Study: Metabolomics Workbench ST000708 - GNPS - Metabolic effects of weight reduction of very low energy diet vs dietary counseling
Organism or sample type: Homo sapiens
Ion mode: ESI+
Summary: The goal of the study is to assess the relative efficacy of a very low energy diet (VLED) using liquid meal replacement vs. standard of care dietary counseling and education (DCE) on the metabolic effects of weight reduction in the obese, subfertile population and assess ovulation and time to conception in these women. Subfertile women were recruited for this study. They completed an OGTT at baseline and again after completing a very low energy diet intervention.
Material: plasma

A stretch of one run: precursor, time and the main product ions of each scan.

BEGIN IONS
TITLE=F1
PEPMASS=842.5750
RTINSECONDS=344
184.073 17
502.333 3
676.436 2
676.464 3
725.556 3
782.475 7
784.598 6
824.597 5
824.620 6
842.582 100
END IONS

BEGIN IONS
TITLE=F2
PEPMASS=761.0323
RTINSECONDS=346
184.072 16
185.079 6
462.800 3
520.509 5
526.333 2
597.480 5
633.926 5
703.575 16
719.530 3
761.033 100
END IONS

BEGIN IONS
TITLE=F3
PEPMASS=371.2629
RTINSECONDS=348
111.044 6
129.054 8
162.948 26
222.016 9
241.172 6
259.196 6
264.268 19
354.369 13
362.261 26
371.264 100
END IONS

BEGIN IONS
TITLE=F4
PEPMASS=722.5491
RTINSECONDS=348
184.071 1
280.256 2
462.798 1
502.493 7
520.510 8
638.428 1
663.464 1
682.453 2
693.015 6
722.547 100
END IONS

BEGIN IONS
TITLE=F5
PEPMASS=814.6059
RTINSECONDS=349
184.073 19
755.466 5
756.552 100
796.608 13
796.655 2
814.609 40
END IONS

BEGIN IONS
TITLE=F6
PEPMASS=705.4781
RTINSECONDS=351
125.000 3
184.073 100
185.076 39
186.078 18
687.567 7
703.332 4
END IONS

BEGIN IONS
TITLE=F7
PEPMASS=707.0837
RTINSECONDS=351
184.072 100
185.076 22
186.077 13
187.083 4
526.516 2
705.283 3
END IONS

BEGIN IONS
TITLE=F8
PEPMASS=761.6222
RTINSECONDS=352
184.072 43
703.572 100
732.016 2
743.552 3
END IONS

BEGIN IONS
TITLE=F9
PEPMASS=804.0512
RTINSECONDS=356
146.981 6
599.503 14
621.481 84
745.475 100
801.979 6
804.042 6
END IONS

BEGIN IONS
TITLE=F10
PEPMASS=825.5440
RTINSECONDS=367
184.073 6
367.202 1
478.327 11
550.334 11
623.477 1
623.520 2
697.422 3
807.562 1
807.599 2
825.552 100
END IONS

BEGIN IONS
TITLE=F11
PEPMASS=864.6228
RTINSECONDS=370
184.073 15
526.342 2
782.546 2
806.569 100
846.636 23
864.629 56
END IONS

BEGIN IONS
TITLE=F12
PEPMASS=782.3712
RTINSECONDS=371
86.098 5
125.000 12
184.073 100
184.858 9
184.964 6
185.066 7
185.169 7
496.338 9
526.326 5
780.072 25
END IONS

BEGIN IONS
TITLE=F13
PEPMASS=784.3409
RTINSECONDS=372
125.000 6
184.073 100
185.076 47
186.077 21
782.071 12
END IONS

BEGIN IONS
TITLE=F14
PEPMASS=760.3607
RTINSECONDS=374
86.097 2
125.000 6
184.073 100
185.076 52
186.077 25
758.151 12
END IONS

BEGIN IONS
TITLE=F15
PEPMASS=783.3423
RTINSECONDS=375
86.098 2
125.000 7
184.073 100
185.076 35
497.344 2
781.075 12
END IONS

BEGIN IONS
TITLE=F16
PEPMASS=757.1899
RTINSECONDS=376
184.073 100
185.076 13
END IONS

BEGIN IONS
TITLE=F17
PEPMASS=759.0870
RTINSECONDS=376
86.098 3
125.000 9
184.072 100
185.075 21
496.336 3
756.145 3
757.148 8
END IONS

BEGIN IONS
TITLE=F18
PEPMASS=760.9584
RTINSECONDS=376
125.000 5
184.073 100
185.076 31
186.078 12
758.147 4
END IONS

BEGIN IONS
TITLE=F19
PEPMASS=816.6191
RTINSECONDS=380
184.072 18
758.569 100
END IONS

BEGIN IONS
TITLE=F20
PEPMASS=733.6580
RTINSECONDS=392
124.999 3
184.073 100
185.076 33
186.077 14
715.601 5
731.272 3
END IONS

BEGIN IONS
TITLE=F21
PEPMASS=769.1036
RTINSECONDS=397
125.000 3
184.073 100
185.076 11
767.136 3
END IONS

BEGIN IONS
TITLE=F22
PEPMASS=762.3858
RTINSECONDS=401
125.000 6
184.074 100
185.076 48
186.078 22
760.156 11
END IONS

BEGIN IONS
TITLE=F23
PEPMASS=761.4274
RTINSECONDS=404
86.098 3
125.000 9
184.073 100
184.961 5
185.075 42
496.340 3
497.342 4
578.520 3
759.158 19
END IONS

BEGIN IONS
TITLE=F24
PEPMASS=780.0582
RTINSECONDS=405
184.074 28
478.334 11
479.337 4
504.345 13
505.345 5
577.524 2
578.531 2
639.534 2
651.941 3
780.058 100
END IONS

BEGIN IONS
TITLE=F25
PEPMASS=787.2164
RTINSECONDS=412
86.097 3
125.000 8
184.073 100
185.075 32
524.370 2
525.373 3
785.088 15
END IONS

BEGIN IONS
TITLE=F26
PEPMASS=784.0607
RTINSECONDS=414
125.002 4
184.073 100
185.076 4
780.532 3
782.116 2
END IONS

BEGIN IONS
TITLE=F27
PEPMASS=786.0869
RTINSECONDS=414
86.097 3
124.999 7
184.073 100
524.369 5
603.534 2
784.090 19
END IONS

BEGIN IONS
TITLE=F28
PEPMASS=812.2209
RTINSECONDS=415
124.999 3
184.073 100
185.076 21
186.076 8
810.014 6
END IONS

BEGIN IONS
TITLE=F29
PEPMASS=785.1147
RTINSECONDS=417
125.001 3
184.073 100
185.076 7
186.081 2
760.576 5
761.587 4
782.559 4
783.573 3
END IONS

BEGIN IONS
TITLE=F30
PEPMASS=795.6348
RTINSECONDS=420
184.073 54
185.075 7
653.552 6
654.552 100
787.594 2
793.059 3
END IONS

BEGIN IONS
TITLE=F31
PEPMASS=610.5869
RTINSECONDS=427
59.063 11
311.259 5
312.262 8
313.264 6
337.276 4
338.276 7
339.279 8
575.493 36
593.505 9
610.586 100
END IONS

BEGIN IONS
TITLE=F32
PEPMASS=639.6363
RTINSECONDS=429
88.114 29
264.271 12
270.286 3
534.520 22
552.524 6
552.562 4
639.638 100
END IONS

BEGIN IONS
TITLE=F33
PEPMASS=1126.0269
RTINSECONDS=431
574.513 100
574.541 8
574.553 10
781.658 2
END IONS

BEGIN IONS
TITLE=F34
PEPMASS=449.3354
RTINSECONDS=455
59.063 41
162.949 12
222.014 6
222.029 6
262.250 11
410.309 17
419.314 100
419.812 12
431.067 8
431.363 8
END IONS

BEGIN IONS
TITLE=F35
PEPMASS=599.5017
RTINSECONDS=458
299.259 20
300.260 25
311.257 7
313.269 4
327.280 5
328.293 3
339.292 19
340.291 22
564.504 100
582.518 13
END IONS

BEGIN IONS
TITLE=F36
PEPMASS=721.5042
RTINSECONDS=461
59.063 3
184.071 3
369.347 2
370.358 6
579.521 1
579.557 2
580.504 2
580.538 21
719.189 1
721.507 100
END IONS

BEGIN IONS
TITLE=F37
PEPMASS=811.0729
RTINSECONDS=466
184.076 43
264.269 4
626.580 9
627.529 4
627.589 68
750.568 7
751.515 3
751.582 100
752.587 20
792.670 6
END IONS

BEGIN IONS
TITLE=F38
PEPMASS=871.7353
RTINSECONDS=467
184.074 13
812.559 4
813.682 100
END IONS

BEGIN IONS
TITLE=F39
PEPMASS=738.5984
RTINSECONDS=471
161.131 5
243.211 6
317.211 9
335.225 7
369.351 91
465.351 7
493.388 6
703.574 5
721.566 7
738.605 100
END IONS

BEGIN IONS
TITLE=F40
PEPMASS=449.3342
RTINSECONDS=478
59.063 30
411.309 6
420.316 6
449.336 100
END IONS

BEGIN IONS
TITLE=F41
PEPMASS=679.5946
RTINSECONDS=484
59.064 15
88.115 1
184.069 1
262.245 1
369.350 9
581.539 2
661.553 1
661.614 3
679.597 100
END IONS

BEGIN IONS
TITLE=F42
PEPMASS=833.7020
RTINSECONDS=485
184.073 11
534.393 2
560.403 2
640.600 2
650.515 3
764.609 3
774.508 3
798.642 3
816.660 4
833.696 100
END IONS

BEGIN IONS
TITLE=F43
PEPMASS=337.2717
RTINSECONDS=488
67.059 5
69.076 4
81.073 3
95.088 15
97.112 4
212.103 4
253.153 3
254.150 11
277.161 5
337.271 100
END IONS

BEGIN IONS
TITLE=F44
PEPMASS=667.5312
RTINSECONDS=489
311.294 22
312.298 16
369.334 6
631.638 8
632.549 10
632.580 8
649.636 36
650.561 5
650.593 9
667.533 100
END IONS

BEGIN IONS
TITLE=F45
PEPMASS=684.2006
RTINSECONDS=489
207.028 3
221.085 5
267.003 1
281.052 3
295.102 1
324.983 1
341.018 19
355.070 12
429.089 27
684.200 100
END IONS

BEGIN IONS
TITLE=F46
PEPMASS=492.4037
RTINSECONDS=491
102.129 100
107.049 57
149.061 64
163.110 27
167.071 37
363.172 46
419.229 36
419.350 67
475.299 55
475.413 86
END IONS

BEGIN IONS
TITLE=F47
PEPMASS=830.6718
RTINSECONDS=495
184.073 100
185.077 10
493.419 18
647.503 10
764.574 12
795.639 16
795.661 58
822.704 10
822.727 11
823.671 57
END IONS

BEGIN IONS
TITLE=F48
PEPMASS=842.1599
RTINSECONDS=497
184.072 30
526.333 1
526.354 6
614.624 11
632.618 4
809.542 6
812.639 3
815.693 19
839.025 2
842.158 100
END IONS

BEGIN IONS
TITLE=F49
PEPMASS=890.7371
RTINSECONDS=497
184.071 2
561.482 10
575.462 7
613.482 10
731.581 6
837.687 7
855.698 11
855.734 2
873.671 2
890.731 100
END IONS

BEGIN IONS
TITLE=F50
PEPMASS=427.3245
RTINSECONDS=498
136.933 5
162.945 23
185.116 6
222.019 8
222.037 6
264.271 22
410.298 8
418.322 30
418.839 4
427.326 100
END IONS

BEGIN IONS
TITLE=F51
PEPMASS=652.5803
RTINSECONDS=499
339.289 19
353.307 25
617.548 100
634.612 8
634.637 5
635.554 5
635.576 2
END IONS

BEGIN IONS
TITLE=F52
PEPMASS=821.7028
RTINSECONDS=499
608.636 1
614.616 1
632.648 1
638.579 1
638.641 7
762.563 1
762.628 16
821.706 100
END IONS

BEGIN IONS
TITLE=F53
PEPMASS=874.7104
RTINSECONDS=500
293.211 9
547.468 32
575.431 5
577.443 28
603.465 7
629.479 41
816.706 8
839.677 5
857.690 6
874.705 100
END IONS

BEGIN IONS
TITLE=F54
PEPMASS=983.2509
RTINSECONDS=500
281.072 4
282.067 3
355.054 6
355.074 13
356.071 4
371.094 10
371.110 6
429.077 5
923.645 15
983.261 100
END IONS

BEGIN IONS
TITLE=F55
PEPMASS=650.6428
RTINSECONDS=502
252.268 2
264.268 28
265.272 7
266.276 3
282.280 4
614.619 9
632.629 100
650.639 42
END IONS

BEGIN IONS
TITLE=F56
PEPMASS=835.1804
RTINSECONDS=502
184.074 1
614.622 2
615.641 2
632.631 3
633.637 2
652.597 4
776.595 11
805.638 6
835.172 100
END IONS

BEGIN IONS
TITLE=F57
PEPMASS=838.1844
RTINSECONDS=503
654.611 62
655.618 45
778.601 97
779.611 100
838.184 8
END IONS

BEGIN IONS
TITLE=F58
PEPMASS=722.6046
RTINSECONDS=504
135.116 3
301.215 5
319.232 8
369.351 73
605.612 5
607.551 4
623.626 3
669.561 6
687.562 17
722.598 100
END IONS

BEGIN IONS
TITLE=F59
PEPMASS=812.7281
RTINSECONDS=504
184.073 37
264.270 15
576.507 2
614.624 7
632.634 32
632.682 3
650.633 3
650.654 3
671.637 5
794.688 100
END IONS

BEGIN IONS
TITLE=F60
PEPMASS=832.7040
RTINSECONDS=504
184.074 7
259.204 4
521.455 11
569.464 5
649.516 5
772.617 5
773.501 6
797.659 86
815.670 4
832.698 100
END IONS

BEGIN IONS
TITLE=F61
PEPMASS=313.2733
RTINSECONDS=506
91.054 87
95.085 3
149.023 83
152.039 4
205.084 23
205.109 9
212.136 4
239.078 4
239.233 3
313.275 100
END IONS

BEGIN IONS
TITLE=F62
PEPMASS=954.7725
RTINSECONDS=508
575.500 3
577.516 5
601.520 3
625.514 4
639.490 4
663.497 4
795.613 4
901.725 10
919.736 18
954.768 100
END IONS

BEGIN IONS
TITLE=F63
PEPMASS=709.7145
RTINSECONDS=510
59.066 1
88.113 29
236.241 4
370.365 3
604.578 2
604.602 10
610.503 5
622.612 5
703.566 3
709.717 100
END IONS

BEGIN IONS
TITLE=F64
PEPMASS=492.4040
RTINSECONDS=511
60.084 3
102.128 100
149.060 5
251.047 10
307.114 12
363.175 21
419.231 13
419.351 11
475.298 43
492.410 74
END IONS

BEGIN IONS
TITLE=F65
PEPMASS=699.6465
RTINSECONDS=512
147.116 3
161.131 4
277.217 3
295.226 10
296.228 5
369.351 69
370.354 100
581.513 3
664.575 21
681.599 4
END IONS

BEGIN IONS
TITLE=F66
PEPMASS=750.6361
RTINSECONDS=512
88.112 8
184.074 2
310.310 20
369.351 14
382.203 3
387.295 2
493.415 2
605.558 5
733.672 3
750.626 100
END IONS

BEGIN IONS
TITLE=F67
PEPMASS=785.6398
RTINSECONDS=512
184.073 89
185.074 11
310.309 26
529.380 7
550.489 5
606.552 6
703.562 100
727.561 8
768.560 20
783.074 8
END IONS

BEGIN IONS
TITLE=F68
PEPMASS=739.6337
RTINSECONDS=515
59.063 4
59.070 2
136.118 1
282.282 1
369.349 27
370.353 30
679.437 1
704.593 2
722.576 3
739.626 100
END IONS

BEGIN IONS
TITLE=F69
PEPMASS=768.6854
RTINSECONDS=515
88.113 17
184.074 6
184.087 1
282.281 2
310.309 6
361.273 4
369.353 3
495.391 3
627.552 6
768.682 100
END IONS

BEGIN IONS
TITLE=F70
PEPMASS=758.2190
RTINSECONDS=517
147.065 2
184.073 19
221.086 3
281.050 14
341.018 6
355.067 4
415.037 5
429.087 8
503.106 12
758.217 100
END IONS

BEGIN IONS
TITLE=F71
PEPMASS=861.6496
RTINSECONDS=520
261.221 3
545.450 2
546.460 4
547.475 3
548.475 8
597.478 2
598.492 11
808.685 5
826.702 100
END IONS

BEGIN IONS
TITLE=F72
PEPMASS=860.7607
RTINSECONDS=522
261.221 3
545.455 5
547.471 11
549.484 2
571.470 3
597.488 15
807.685 5
825.696 100
END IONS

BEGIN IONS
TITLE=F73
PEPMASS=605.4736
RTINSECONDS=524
275.198 1
293.212 16
335.173 1
605.481 100
END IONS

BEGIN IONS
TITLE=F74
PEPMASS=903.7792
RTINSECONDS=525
575.503 25
576.506 45
604.462 20
605.481 20
606.479 42
629.482 41
630.478 100
632.495 17
868.714 27
886.715 26
END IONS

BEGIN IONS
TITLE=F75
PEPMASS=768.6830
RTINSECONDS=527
88.114 14
89.115 1
184.075 2
389.307 2
467.375 10
467.411 1
495.407 9
579.530 8
766.238 1
768.678 100
END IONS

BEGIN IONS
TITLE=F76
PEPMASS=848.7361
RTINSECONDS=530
184.074 5
261.218 5
535.462 5
535.478 7
559.458 5
571.473 6
585.493 9
761.592 6
795.700 4
813.694 100
END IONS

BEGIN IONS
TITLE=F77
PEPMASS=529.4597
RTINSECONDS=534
161.098 2
167.071 1
219.174 7
219.193 3
233.200 2
235.169 10
259.170 2
417.326 2
487.454 10
529.462 100
END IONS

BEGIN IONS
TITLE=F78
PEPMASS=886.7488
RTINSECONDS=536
259.205 4
549.486 9
569.455 3
575.500 13
595.469 7
623.506 3
833.703 3
851.708 100
869.713 11
886.741 64
END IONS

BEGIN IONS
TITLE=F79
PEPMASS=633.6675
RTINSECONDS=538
252.267 7
253.274 5
264.268 100
265.271 77
282.279 16
283.279 9
293.213 4
369.387 4
603.626 5
615.625 48
END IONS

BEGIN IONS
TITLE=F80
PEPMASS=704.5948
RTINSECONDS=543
184.075 14
335.208 6
365.333 5
367.339 7
369.351 100
669.549 24
669.581 7
686.533 7
686.572 6
686.678 9
END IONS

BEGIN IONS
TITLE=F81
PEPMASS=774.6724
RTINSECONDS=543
88.120 22
184.074 100
185.076 21
296.112 21
297.098 9
369.349 7
500.407 16
575.517 13
689.554 23
757.582 19
END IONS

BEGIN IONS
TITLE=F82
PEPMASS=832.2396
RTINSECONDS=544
184.072 2
221.087 4
281.052 6
355.070 20
415.038 3
429.085 3
503.109 3
615.506 3
815.665 5
832.236 100
END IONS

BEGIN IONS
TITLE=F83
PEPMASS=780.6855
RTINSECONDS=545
102.129 10
184.072 4
474.330 3
549.481 4
597.461 5
597.511 4
721.472 6
745.619 19
763.624 4
780.679 100
END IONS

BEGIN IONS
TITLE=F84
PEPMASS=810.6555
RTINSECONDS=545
184.073 100
489.387 15
491.410 28
495.441 34
523.471 42
537.450 99
551.496 11
565.478 64
593.508 25
621.492 10
END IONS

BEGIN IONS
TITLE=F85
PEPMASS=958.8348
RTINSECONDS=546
88.114 20
577.520 45
603.533 37
604.536 15
605.548 32
639.500 16
641.510 60
667.535 33
905.755 41
923.767 100
END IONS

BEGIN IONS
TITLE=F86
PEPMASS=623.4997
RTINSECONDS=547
267.208 2
268.299 6
269.303 5
286.314 3
293.227 2
339.295 3
354.375 3
355.380 3
605.644 17
623.499 100
END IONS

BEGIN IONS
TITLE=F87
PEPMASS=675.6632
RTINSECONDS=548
360.351 20
640.627 100
658.638 2
675.662 15
END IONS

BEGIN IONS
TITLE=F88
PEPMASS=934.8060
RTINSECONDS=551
575.507 7
605.553 12
613.483 4
615.503 11
617.514 9
637.478 3
661.480 5
899.776 11
917.720 27
934.800 100
END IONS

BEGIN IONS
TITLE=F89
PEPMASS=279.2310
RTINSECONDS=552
98.976 99
149.022 100
158.997 43
159.032 60
173.052 7
201.045 45
205.086 9
219.055 18
219.089 13
279.231 24
END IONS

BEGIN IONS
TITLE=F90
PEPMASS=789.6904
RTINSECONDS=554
100.113 4
184.073 11
185.076 2
491.414 2
492.418 2
494.426 2
600.505 2
688.563 4
772.606 2
789.679 100
END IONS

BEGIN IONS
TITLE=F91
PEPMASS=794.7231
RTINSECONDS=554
102.128 18
184.070 34
369.373 7
537.498 5
563.498 7
647.648 4
653.558 8
712.566 100
777.604 6
777.680 9
END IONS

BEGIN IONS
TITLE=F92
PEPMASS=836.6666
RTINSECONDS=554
515.406 9
523.471 79
537.450 39
549.490 33
551.497 8
563.466 100
565.472 9
577.512 9
591.495 75
819.703 51
END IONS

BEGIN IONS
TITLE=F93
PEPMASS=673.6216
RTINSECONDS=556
147.114 5
161.134 7
288.284 5
303.236 7
304.238 10
305.238 7
369.352 54
370.353 100
371.359 68
638.614 39
END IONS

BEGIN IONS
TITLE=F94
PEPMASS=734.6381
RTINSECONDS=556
184.072 44
366.207 13
369.347 41
467.407 8
495.450 48
551.496 38
551.529 18
711.561 10
716.638 8
734.636 100
END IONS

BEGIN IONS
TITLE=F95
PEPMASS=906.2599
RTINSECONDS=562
221.084 3
281.051 4
341.018 5
355.069 11
429.088 16
577.519 2
578.522 2
623.504 2
649.518 2
906.259 100
END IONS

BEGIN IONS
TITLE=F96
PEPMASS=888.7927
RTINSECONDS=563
277.217 12
551.501 11
575.501 10
577.518 38
589.482 56
591.499 19
601.518 16
615.497 56
853.724 24
871.738 100
END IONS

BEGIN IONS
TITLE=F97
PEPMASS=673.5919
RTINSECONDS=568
147.116 3
161.132 3
257.228 3
291.222 2
305.247 10
367.338 12
369.350 89
397.299 3
399.360 2
673.589 100
END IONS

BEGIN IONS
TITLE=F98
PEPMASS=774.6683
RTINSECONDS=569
88.113 14
184.072 8
185.078 1
479.412 2
520.500 2
537.497 2
756.548 3
756.671 1
772.191 1
774.670 100
END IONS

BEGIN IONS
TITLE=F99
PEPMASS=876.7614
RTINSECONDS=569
563.504 5
565.521 5
575.485 4
577.487 17
589.496 9
603.499 6
603.535 8
617.519 5
859.746 19
876.760 100
END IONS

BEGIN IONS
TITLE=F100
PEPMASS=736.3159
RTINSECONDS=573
179.001 22
369.356 22
431.302 24
465.399 17
551.499 20
683.553 25
701.568 100
701.598 58
701.639 21
719.584 83
END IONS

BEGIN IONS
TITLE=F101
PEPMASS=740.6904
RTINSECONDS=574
439.374 33
440.382 60
441.382 51
465.393 31
466.397 87
467.400 100
495.433 37
551.496 35
553.507 28
579.526 48
END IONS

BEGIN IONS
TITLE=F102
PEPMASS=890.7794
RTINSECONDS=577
545.456 5
569.456 2
575.503 3
577.517 18
589.484 3
591.497 45
603.534 16
617.512 28
873.749 18
890.772 100
END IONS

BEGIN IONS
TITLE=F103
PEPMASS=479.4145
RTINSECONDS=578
88.113 100
89.116 18
END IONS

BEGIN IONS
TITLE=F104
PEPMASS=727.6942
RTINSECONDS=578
453.391 69
454.396 100
467.410 43
468.411 71
481.427 21
482.427 33
510.461 21
537.488 23
538.492 85
552.508 18
END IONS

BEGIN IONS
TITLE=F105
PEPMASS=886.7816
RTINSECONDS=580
88.114 10
573.487 3
575.500 26
577.526 2
599.491 2
599.518 2
601.527 2
613.483 2
869.728 6
886.772 100
END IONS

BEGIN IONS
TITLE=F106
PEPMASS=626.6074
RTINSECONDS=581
325.304 15
325.350 5
339.330 7
342.327 5
353.339 100
381.360 6
381.378 5
507.507 47
521.527 12
626.607 68
END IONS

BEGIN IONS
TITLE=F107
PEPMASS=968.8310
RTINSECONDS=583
605.548 21
623.512 5
631.560 15
649.515 9
651.525 11
933.789 88
950.824 4
951.773 6
951.800 7
968.820 100
END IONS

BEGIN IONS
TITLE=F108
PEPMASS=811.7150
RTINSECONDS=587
88.113 100
89.117 11
184.073 41
185.078 5
523.468 7
524.474 12
551.497 11
552.506 36
580.535 6
745.636 5
END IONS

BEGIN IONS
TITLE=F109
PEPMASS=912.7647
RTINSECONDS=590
88.114 3
575.508 4
577.518 6
599.506 2
601.519 39
603.531 24
613.482 3
877.733 2
895.727 13
912.772 100
END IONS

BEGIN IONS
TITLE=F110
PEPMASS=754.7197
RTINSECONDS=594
453.390 10
467.409 25
481.425 100
495.440 86
509.456 92
523.471 20
537.487 55
551.501 13
565.517 19
END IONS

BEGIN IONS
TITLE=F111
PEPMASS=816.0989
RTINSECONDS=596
184.071 100
184.095 5
185.079 8
203.202 7
573.508 3
577.506 34
577.518 5
577.541 20
END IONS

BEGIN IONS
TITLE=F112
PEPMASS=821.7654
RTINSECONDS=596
521.449 50
522.455 96
523.463 80
524.468 86
547.463 83
548.467 99
550.485 54
575.494 72
576.498 100
804.703 58
END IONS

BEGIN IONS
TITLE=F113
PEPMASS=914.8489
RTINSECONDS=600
88.114 13
601.521 6
603.533 100
615.496 6
897.751 21
END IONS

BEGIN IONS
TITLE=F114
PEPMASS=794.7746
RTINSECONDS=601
493.424 4
495.440 83
521.455 82
523.472 43
535.472 3
549.487 100
551.503 10
577.518 44
777.694 4
792.186 2
END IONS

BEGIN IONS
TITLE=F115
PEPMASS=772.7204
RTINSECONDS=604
495.442 13
496.446 7
497.443 20
498.446 23
499.448 12
523.473 9
526.474 13
554.506 9
555.515 9
772.717 100
END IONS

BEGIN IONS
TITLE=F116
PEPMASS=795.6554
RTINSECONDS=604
495.439 64
496.442 85
521.454 63
522.458 92
523.469 30
524.473 50
549.486 63
550.489 100
577.517 29
578.520 66
END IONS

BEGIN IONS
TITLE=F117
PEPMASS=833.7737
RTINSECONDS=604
535.469 49
536.473 87
537.486 52
538.490 87
560.473 87
562.489 51
573.487 47
574.491 100
576.504 72
816.712 54
END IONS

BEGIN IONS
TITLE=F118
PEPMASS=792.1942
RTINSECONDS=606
219.202 13
495.444 76
547.476 100
549.491 20
END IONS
